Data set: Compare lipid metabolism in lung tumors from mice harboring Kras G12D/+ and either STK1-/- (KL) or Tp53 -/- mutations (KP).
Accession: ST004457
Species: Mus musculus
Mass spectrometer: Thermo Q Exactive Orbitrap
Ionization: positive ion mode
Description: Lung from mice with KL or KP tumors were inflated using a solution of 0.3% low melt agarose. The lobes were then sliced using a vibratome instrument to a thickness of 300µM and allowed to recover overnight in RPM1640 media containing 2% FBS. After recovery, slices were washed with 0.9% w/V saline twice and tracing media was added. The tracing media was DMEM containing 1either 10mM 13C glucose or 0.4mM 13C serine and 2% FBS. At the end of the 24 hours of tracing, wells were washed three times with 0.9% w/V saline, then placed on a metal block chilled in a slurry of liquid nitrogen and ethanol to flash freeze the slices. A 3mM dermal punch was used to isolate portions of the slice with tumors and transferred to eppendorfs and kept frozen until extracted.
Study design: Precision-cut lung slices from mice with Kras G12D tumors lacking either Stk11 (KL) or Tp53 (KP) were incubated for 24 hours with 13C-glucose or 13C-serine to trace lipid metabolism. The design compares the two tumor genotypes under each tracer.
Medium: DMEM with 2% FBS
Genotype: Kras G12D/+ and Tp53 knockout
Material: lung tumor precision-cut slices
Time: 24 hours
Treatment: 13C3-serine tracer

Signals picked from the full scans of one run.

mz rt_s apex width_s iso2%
892.813 1012 7.2e5 5 -
1732.543 1013 2.0e6 15 -
932.829 1013 1.3e6 17 -
888.798 1013 9.7e5 4 -
577.519 1013 3.6e6 50 -
1497.054 1013 2.2e6 12 -
1482.035 1013 9.4e5 9 -
706.707 1013 7.4e5 6 -
883.814 1014 6.3e6 23 -
890.839 1014 4.5e6 24 -
891.842 1014 4.3e6 21 -
604.529 1014 2.4e6 20 -
933.831 1014 1.4e6 15 -
648.577 1014 1.2e6 10 -
535.508 1014 9.4e5 14 -
642.618 1014 8.8e5 10 -
962.817 1014 6.6e5 13 -
954.848 1014 4.2e6 30 -
897.721 1014 1.3e6 18 -
1733.546 1014 1.2e6 14 -
894.852 1014 1.0e6 12 -
957.829 1014 8.9e5 10 -
941.858 1014 8.8e5 7 -
919.818 1015 2.1e6 23 -
1738.562 1015 1.3e6 14 -
849.814 1015 7.0e5 19 57
889.835 1015 6.5e6 25 -
917.814 1015 1.5e6 23 -
605.533 1015 1.2e6 10 -
884.757 1016 4.3e6 26 -
860.771 1016 1.6e6 18 -
1736.494 1016 1.1e6 11 -
1734.548 1016 2.9e6 13 59
1739.505 1016 2.4e6 18 -
1731.539 1016 1.7e6 10 -
1743.518 1016 1.4e6 9 -
1738.501 1016 1.2e6 12 -
1739.565 1016 8.7e5 14 -
674.681 1017 2.2e6 9 -
925.718 1017 6.3e5 6 -
